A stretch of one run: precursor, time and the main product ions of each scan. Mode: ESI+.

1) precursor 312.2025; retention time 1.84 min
85.085	71
98.064	91
136.117	67
141.084	75
159.082	67
169.137	222
170.137	115
197.125	75
206.068	67
213.125	999
214.125	180
215.137	73
242.085	78
252.043	95

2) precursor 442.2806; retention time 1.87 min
70.066	46
86.098	94
130.055	24
133.064	39
147.081	60
173.135	79
185.168	80
213.091	150
230.117	999
231.117	105
233.069	38
244.133	238
245.131	38
329.190	29

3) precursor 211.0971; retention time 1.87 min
141.060	22
168.071	999
169.074	121
181.080	34
182.086	72
183.094	390
184.097	79
193.077	33
196.067	409
197.069	71

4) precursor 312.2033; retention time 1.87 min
70.067	158
72.079	96
98.063	67
116.074	36
155.986	48
158.127	38
169.143	129
181.082	31
197.132	69
213.022	39
213.126	999
214.133	354
216.133	48
226.151	36

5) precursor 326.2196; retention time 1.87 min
70.068	132
86.098	162
98.063	98
116.072	95
146.032	76
156.074	56
166.063	70
183.152	118
213.125	999
214.129	106
217.113	56
238.124	59
292.103	56
311.107	56

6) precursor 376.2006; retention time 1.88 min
125.076	82
135.096	97
152.078	86
153.106	94
166.055	72
181.100	242
199.106	89
217.103	72
229.157	326
239.145	335
294.182	130
295.176	116
312.196	999
313.191	87

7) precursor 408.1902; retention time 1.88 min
70.068	147
119.049	75
136.077	277
137.078	94
147.051	63
148.119	75
157.111	61
198.130	61
213.125	204
219.115	67
241.104	63
245.115	999
246.123	122
252.103	67

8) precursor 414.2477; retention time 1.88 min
70.069	190
116.074	85
143.120	130
147.077	304
148.081	128
191.124	87
213.123	270
214.130	183
227.106	130
229.152	153
240.145	91
244.134	999
245.129	320
249.148	87

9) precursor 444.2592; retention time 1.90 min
70.067	156
86.098	137
130.053	119
147.081	351
169.131	62
173.130	200
185.170	63
201.127	64
213.091	135
227.104	201
230.116	629
231.119	120
244.131	999
245.137	117

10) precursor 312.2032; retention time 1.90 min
71.065	78
72.074	74
168.040	69
169.132	205
177.056	97
197.136	180
199.074	87
209.061	71
210.141	78
213.125	999
214.121	143
215.139	168
221.166	74
270.209	78

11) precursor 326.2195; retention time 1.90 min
70.068	103
84.045	35
86.098	34
116.072	116
131.071	34
146.020	42
172.044	56
183.152	50
190.040	67
213.127	999
214.129	135
215.141	42
263.080	38
266.149	34

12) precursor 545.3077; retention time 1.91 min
119.085	102
171.117	93
195.080	153
199.110	71
202.122	49
213.089	107
215.141	999
216.145	96
230.116	542
231.118	75
298.181	70
316.188	210
331.165	170
332.155	58

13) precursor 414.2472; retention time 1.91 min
70.065	54
86.102	52
116.071	45
143.122	161
147.078	432
171.141	42
185.101	45
213.126	271
214.126	81
226.113	70
227.109	151
244.131	999
245.134	72
246.133	40

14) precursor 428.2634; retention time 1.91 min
70.068	141
86.097	86
116.071	43
130.054	82
138.072	36
147.080	217
157.135	130
197.130	41
217.119	41
227.109	76
244.131	999
245.138	92
260.872	39
314.176	69

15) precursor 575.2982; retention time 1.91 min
70.064	197
120.082	130
201.129	192
216.108	178
217.134	999
226.120	380
234.115	175
244.137	122
245.129	747
324.182	178
331.167	814
342.178	130
428.219	668
429.216	142

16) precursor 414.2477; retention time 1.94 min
70.069	91
86.099	94
129.108	21
130.055	110
143.120	131
147.079	333
148.081	37
213.125	126
214.127	26
226.124	25
227.107	116
244.132	999
245.134	84

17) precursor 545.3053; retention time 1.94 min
74.062	173
86.102	168
147.077	135
153.102	168
198.131	135
213.099	149
215.140	999
230.116	807
244.135	390
245.115	165
285.163	130
308.158	114
313.146	222
317.196	119

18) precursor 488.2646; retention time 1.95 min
120.084	303
147.084	352
182.048	169
197.130	177
217.137	633
227.102	218
229.156	303
230.157	158
244.131	963
245.134	600
263.059	172
341.181	999
342.183	177
373.175	396

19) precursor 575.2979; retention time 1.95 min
120.086	193
187.108	115
198.126	125
216.099	183
217.137	746
226.125	235
234.110	199
244.127	177
245.132	245
313.150	117
331.163	281
332.175	119
428.214	999
429.210	253

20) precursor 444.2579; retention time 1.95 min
70.062	147
116.071	241
142.085	190
147.082	316
154.874	150
173.132	262
185.093	138
195.074	138
199.106	160
230.116	614
231.102	698
244.132	999
245.116	250
312.152	196

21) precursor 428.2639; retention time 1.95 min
70.067	94
98.064	94
136.072	111
183.150	218
195.120	118
197.131	139
199.111	149
203.104	84
211.148	160
217.121	540
218.121	96
244.131	233
314.173	999
315.178	112

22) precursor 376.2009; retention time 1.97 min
116.072	238
125.072	144
136.078	431
153.103	290
155.086	372
181.100	245
183.074	191
229.152	999
233.131	405
234.136	205
239.138	193
279.128	144
294.182	325
312.195	945

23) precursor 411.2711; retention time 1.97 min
70.069	48
72.082	48
116.075	60
147.079	66
171.151	126
172.146	37
197.127	44
213.125	999
214.129	124
217.118	37
227.103	48
235.114	36
244.141	77
251.103	51

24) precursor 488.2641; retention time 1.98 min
120.081	217
147.080	246
181.092	69
182.048	211
212.104	95
217.135	473
218.149	105
229.155	999
233.092	74
243.128	98
244.132	906
245.128	351
341.181	631
342.178	79

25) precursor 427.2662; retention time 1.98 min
70.069	220
147.073	296
183.152	248
184.152	114
190.042	124
197.134	129
199.110	109
211.148	273
215.135	187
217.120	999
244.129	116
245.118	131
314.171	415
315.175	119

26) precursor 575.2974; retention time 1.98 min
120.084	361
148.063	179
189.129	146
216.109	182
217.133	764
218.140	222
226.118	255
234.113	338
244.132	260
245.128	666
246.131	129
261.122	318
331.160	447
428.215	999

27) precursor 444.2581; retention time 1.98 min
70.069	101
86.099	96
115.091	82
130.048	141
147.079	334
173.133	364
174.135	64
197.127	165
213.090	65
227.104	59
231.099	202
244.132	999
245.132	152
263.111	63

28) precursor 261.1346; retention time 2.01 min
70.068	185
91.055	247
98.064	190
107.050	999
108.056	185
110.073	142
113.072	185
120.085	187
136.077	562
153.070	162
154.075	463
155.083	326
156.082	128
188.111	221

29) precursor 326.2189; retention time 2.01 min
70.069	138
86.098	124
116.076	80
137.003	36
172.046	54
183.149	66
187.083	50
190.035	72
209.097	45
213.125	999
214.133	90
215.137	49
229.152	47
244.172	44

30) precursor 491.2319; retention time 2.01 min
147.084	185
171.079	420
182.047	684
199.072	164
217.134	275
218.143	120
229.157	999
244.133	654
245.131	159
246.043	107
261.123	108
263.068	177
341.184	425
342.180	129

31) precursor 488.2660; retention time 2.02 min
70.067	216
120.084	386
147.077	394
171.078	270
182.047	259
183.153	243
195.113	189
213.124	170
217.135	932
229.158	826
244.135	967
245.133	770
341.182	999
342.189	238

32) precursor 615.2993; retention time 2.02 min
129.105	118
150.060	118
181.097	50
209.094	77
222.126	65
240.138	195
247.114	999
248.115	132
249.111	59
286.145	60
351.170	119
358.143	50
369.177	170
376.153	56

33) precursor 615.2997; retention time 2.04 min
84.081	59
129.105	121
150.060	113
181.098	112
195.116	67
223.075	56
229.156	75
240.133	115
247.114	999
248.117	142
258.110	64
351.171	141
369.181	174
376.153	57

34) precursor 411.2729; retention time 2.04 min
70.067	28
116.075	69
120.088	25
160.072	26
167.087	27
171.151	139
191.097	30
194.985	26
213.127	999
214.126	112
251.103	58
255.169	26
279.167	27
328.182	27

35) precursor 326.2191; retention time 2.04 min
70.067	145
86.101	88
98.067	46
116.076	75
120.046	42
181.099	48
183.156	90
190.031	95
211.146	36
213.125	999
214.130	146
215.138	36
229.158	75
261.088	35

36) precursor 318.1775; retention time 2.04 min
120.082	222
130.073	102
147.119	95
148.065	139
153.107	114
181.102	145
217.141	141
227.121	444
228.129	197
244.170	206
255.116	147
283.138	106
300.175	999
301.171	208

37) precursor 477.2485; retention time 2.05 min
150.057	272
151.067	645
157.098	206
185.096	117
197.130	113
214.057	325
217.120	195
228.143	106
229.156	999
230.151	141
237.127	104
249.089	130
312.187	119
378.128	164

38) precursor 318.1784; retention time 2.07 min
70.064	144
84.084	153
120.082	267
130.082	99
147.112	188
160.071	99
173.125	102
199.119	125
217.138	199
227.124	504
244.169	285
255.115	212
300.174	999
301.166	144

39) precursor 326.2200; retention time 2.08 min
70.065	112
86.099	67
98.060	23
116.073	130
146.030	40
172.048	36
183.153	58
185.162	34
213.127	999
214.129	151
215.139	67
229.156	73

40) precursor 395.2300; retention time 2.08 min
70.067	172
110.074	991
120.083	137
148.112	129
155.095	539
167.075	129
168.095	126
207.128	143
208.115	135
217.121	444
245.115	124
248.111	162
249.105	276
266.129	999

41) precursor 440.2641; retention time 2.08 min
167.085	294
171.082	161
183.153	260
184.113	130
195.082	244
196.064	292
212.106	999
213.095	288
229.157	156
230.119	202
286.170	142
310.148	126
327.166	606
328.167	162

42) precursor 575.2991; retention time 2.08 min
120.082	184
215.138	116
216.105	93
217.132	782
218.142	114
226.119	171
245.130	687
313.157	132
314.138	105
331.168	285
332.158	227
341.177	93
428.216	999
429.216	122

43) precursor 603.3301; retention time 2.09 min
136.076	46
147.079	75
169.136	80
197.132	102
215.148	64
227.105	82
233.128	83
244.132	999
245.132	58
261.127	99
360.189	129
407.191	109
489.228	73
504.246	91

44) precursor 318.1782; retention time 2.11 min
70.068	191
84.079	126
120.083	195
125.074	163
130.082	142
147.115	203
153.102	283
181.107	150
217.142	133
227.122	761
244.171	401
255.118	144
300.173	999
301.175	212

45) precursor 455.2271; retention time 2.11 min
70.068	75
84.059	36
166.104	52
167.080	55
169.132	118
195.075	133
209.092	47
211.149	104
215.144	999
216.144	160
229.154	42
241.082	44
245.121	78
292.133	39

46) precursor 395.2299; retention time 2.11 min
70.066	188
110.075	648
155.095	715
181.096	119
199.115	113
217.121	598
221.115	143
245.119	172
249.104	485
266.131	999
277.169	96
322.173	134
328.147	139
363.177	122

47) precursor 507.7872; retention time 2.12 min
155.096	147
209.097	125
213.122	120
217.121	999
235.117	112
238.123	104
266.127	406
314.176	547
345.168	299
346.157	303
363.184	392
474.206	249
475.222	127
491.231	135

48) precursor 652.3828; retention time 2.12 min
208.111	79
209.098	56
211.150	68
213.129	45
217.120	323
226.122	69
276.174	51
314.174	999
315.176	145
321.197	70
322.182	134
339.207	183
419.226	52
634.357	86

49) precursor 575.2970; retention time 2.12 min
195.119	127
215.149	153
216.104	184
217.134	651
226.121	394
229.155	135
230.120	164
243.138	112
245.133	348
331.166	442
342.182	144
376.193	131
428.217	999
429.222	262

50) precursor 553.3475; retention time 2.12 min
147.080	105
169.139	48
183.153	173
211.146	220
212.102	123
213.127	43
215.141	46
227.110	44
229.157	52
244.134	999
245.132	74
310.210	72
343.206	59
407.201	48

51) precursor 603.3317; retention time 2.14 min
136.080	56
147.079	85
169.136	92
197.132	122
227.107	46
233.131	46
244.134	999
245.136	107
261.126	42
360.195	51
407.194	62
504.247	44

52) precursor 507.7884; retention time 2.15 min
110.073	184
155.097	139
191.085	174
209.100	149
217.121	999
235.121	225
246.122	147
266.131	354
314.175	586
345.171	159
346.154	225
363.181	298
473.227	222
474.211	388

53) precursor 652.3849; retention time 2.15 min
181.101	90
208.110	123
209.101	45
217.122	335
218.126	52
226.121	61
276.175	65
314.175	999
315.176	103
321.193	125
322.181	140
339.206	174
634.359	108
635.358	45

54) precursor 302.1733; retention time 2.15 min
70.068	553
84.047	213
119.057	259
130.054	431
136.080	597
147.077	312
164.073	201
169.137	792
197.131	999
227.103	530
233.131	813
234.135	198
244.129	408
245.139	172

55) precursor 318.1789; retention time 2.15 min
102.092	411
120.092	227
125.077	156
130.065	366
147.118	148
181.099	133
227.123	258
228.122	165
244.170	414
245.170	133
246.122	125
255.122	165
282.164	119
300.174	999

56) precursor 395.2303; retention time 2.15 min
70.067	129
110.074	291
120.081	138
155.097	672
156.087	114
197.128	129
217.120	687
221.104	252
235.125	191
248.120	115
249.102	407
266.128	999
296.133	121
314.183	129

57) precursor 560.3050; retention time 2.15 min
70.070	35
86.099	36
141.103	39
169.101	48
183.156	33
199.112	35
203.108	272
204.108	33
217.123	999
218.126	151
231.101	488
232.104	135
245.121	99
330.207	44

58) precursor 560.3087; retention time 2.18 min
86.098	45
140.073	48
168.067	42
185.096	40
199.109	26
203.106	372
204.107	47
217.122	999
218.126	74
231.101	454
232.103	59
245.120	36
330.207	37
344.186	31

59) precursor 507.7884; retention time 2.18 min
110.073	282
181.101	205
191.087	274
208.112	230
217.121	999
235.123	177
266.126	368
314.173	514
345.172	244
346.151	282
363.179	406
473.226	209
474.205	374
491.235	203

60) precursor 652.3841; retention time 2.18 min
183.155	55
208.112	179
209.098	63
217.120	319
226.119	76
276.173	97
294.181	47
314.174	999
315.173	134
321.188	94
322.178	155
339.202	195
427.259	48
634.356	138

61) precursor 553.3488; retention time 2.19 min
70.068	45
130.054	43
147.079	156
169.134	38
183.153	101
201.123	44
211.146	325
212.105	184
227.108	53
229.158	45
244.132	999
245.135	104
310.217	41
327.161	89

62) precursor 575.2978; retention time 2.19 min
195.113	88
211.152	98
217.132	735
226.122	340
230.120	106
244.129	135
245.127	540
246.138	114
323.181	90
331.163	630
342.183	95
428.212	999
429.217	172
575.304	127

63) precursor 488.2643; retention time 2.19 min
120.085	223
147.079	154
183.155	154
211.140	199
217.135	853
218.142	183
233.131	112
244.130	885
245.127	518
247.114	135
252.117	112
261.134	144
286.176	109
341.185	999

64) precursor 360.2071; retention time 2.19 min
84.083	150
86.100	136
104.053	163
124.117	113
126.063	102
153.108	87
154.050	89
181.060	165
200.146	134
216.096	118
229.153	999
235.119	110
247.133	92
248.122	100

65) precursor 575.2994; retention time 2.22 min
120.084	156
198.132	146
215.139	197
217.135	976
218.141	191
226.120	403
233.127	129
244.130	101
245.128	471
246.135	257
331.160	553
428.212	999
429.216	177
575.298	154

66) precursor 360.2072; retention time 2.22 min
70.067	81
84.045	134
106.052	113
159.081	89
183.152	105
186.056	89
194.087	92
229.155	999
240.145	87
247.115	142
249.117	84
263.142	139
290.102	100
335.147	92

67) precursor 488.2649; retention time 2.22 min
70.065	514
120.084	211
147.078	261
197.132	196
211.140	156
217.137	629
218.141	151
244.132	999
245.126	722
259.125	156
261.133	206
262.129	167
341.184	397
343.181	196

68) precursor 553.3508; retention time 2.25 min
147.079	87
183.152	100
211.147	194
212.148	20
227.107	33
244.133	999
245.135	73
310.216	30

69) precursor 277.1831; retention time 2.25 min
70.068	237
84.045	234
86.099	503
98.063	260
130.052	450
137.072	177
147.081	281
169.136	813
183.153	999
184.150	131
211.148	644
227.109	304
244.131	192
264.207	165

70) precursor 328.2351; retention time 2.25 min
70.067	85
86.099	50
112.028	20
138.005	23
146.033	28
166.112	23
169.137	58
171.136	21
183.150	69
190.033	65
211.146	37
215.143	999
216.144	200
229.156	167

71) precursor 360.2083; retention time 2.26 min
70.066	130
98.063	113
104.053	178
109.079	75
112.109	77
130.051	85
152.047	79
183.153	197
199.074	103
201.116	113
229.158	999
230.166	118
247.116	170
263.143	138

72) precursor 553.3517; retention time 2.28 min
70.067	24
147.078	108
169.136	30
183.152	99
211.147	224
212.149	21
227.108	29
229.156	23
244.134	999
245.135	76
310.215	32
343.198	23

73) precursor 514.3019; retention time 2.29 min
155.083	390
159.081	141
169.138	285
187.075	172
197.132	254
243.136	237
256.135	136
261.145	132
284.128	967
302.142	172
318.169	125
383.192	145
415.220	999
416.223	182

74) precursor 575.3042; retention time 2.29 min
120.083	165
198.126	84
216.100	175
217.136	918
218.135	157
226.120	250
234.109	152
245.132	441
314.139	133
331.162	538
332.164	125
428.213	999
429.222	139
430.217	107

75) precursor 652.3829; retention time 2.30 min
155.088	89
181.101	90
183.154	139
198.125	81
208.113	95
211.153	77
217.119	240
226.117	74
244.139	85
314.173	999
315.176	88
321.202	88
322.179	116
339.206	168

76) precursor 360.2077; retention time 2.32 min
70.067	103
104.056	94
132.102	24
181.098	55
183.152	49
201.107	60
217.137	51
229.158	999
230.159	140
263.147	21
312.195	36

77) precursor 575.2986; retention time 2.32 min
120.085	223
198.127	106
216.101	132
217.136	614
226.123	439
234.111	171
245.133	517
323.179	94
331.166	593
332.167	116
342.185	88
428.217	999
429.220	188
575.291	85

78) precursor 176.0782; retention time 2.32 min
69.017	42
92.028	35
93.060	38
120.044	62
130.068	337
131.071	80
137.056	40
146.056	37
158.064	150
159.072	999
160.076	258
161.074	32
174.095	162
176.074	186

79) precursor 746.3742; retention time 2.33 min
120.086	98
129.108	151
147.115	127
209.095	93
217.137	966
226.159	300
244.169	999
259.075	225
411.196	112
475.206	161
486.278	110
488.285	199
682.357	640
683.356	197

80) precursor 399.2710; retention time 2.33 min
70.069	137
86.091	44
143.119	87
167.081	43
171.119	43
183.154	143
185.165	36
196.061	44
210.965	46
215.142	41
229.157	999
230.163	115
266.120	77
308.158	43

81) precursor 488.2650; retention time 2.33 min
116.076	57
120.084	181
126.057	70
147.078	168
195.115	75
213.121	56
217.136	642
218.138	104
244.134	999
245.132	371
261.126	59
324.164	93
341.185	592
342.188	129

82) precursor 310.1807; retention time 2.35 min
70.068	315
84.084	255
120.084	242
121.087	202
129.105	233
130.091	120
131.093	115
147.115	551
217.140	451
218.139	129
226.157	298
244.169	999
245.175	435
300.175	342

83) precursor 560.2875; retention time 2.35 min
70.066	25
120.083	62
141.106	151
169.101	258
170.107	25
217.138	66
245.118	999
246.121	83
298.159	50
316.169	87
392.183	65

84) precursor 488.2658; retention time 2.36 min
70.068	101
120.085	253
126.059	61
147.080	275
195.114	89
211.146	97
217.136	793
227.111	135
233.138	69
244.132	999
245.132	346
280.137	61
341.184	935
342.188	141

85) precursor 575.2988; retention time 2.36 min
217.137	999
223.153	115
226.125	182
229.156	122
230.111	120
245.130	226
246.131	140
279.135	113
331.166	396
341.201	150
376.189	166
428.218	419
429.213	113
462.232	115

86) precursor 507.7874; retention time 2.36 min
70.070	217
181.096	299
191.077	256
217.123	999
235.119	441
237.122	398
246.118	320
255.117	231
266.127	516
300.147	370
314.173	519
315.178	238
328.163	555
345.167	491

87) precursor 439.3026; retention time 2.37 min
70.063	105
84.083	78
86.095	128
116.073	266
183.151	999
209.061	87
211.146	853
212.151	202
213.128	381
217.122	208
229.156	758
230.156	161
301.193	76
326.208	585

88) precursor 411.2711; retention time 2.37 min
70.070	121
98.101	146
112.116	242
153.105	999
169.136	605
170.137	397
181.095	493
195.153	174
197.130	546
215.141	583
229.148	130
244.166	136
298.180	450
299.179	149

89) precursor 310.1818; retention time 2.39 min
70.069	452
84.082	251
104.057	158
120.084	577
129.106	128
130.088	199
147.115	406
148.118	104
217.135	574
218.142	149
226.158	341
227.141	102
244.170	999
300.175	264

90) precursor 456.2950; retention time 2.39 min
70.069	158
169.137	348
197.132	340
198.127	428
226.122	999
227.128	159
242.152	596
243.140	729
245.133	141
260.164	373
263.139	158
340.193	269
357.215	794
358.216	143

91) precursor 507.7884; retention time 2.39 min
181.100	442
209.098	250
217.122	999
227.118	217
255.116	263
263.141	215
266.131	266
296.129	198
300.141	220
314.177	380
345.165	255
363.181	318
392.165	339
443.229	228

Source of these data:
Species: Pseudomonas aeruginosa
Mass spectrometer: microTOF LC
Strain: PA14
Extract: ethyl acetate/methanol
Genotype: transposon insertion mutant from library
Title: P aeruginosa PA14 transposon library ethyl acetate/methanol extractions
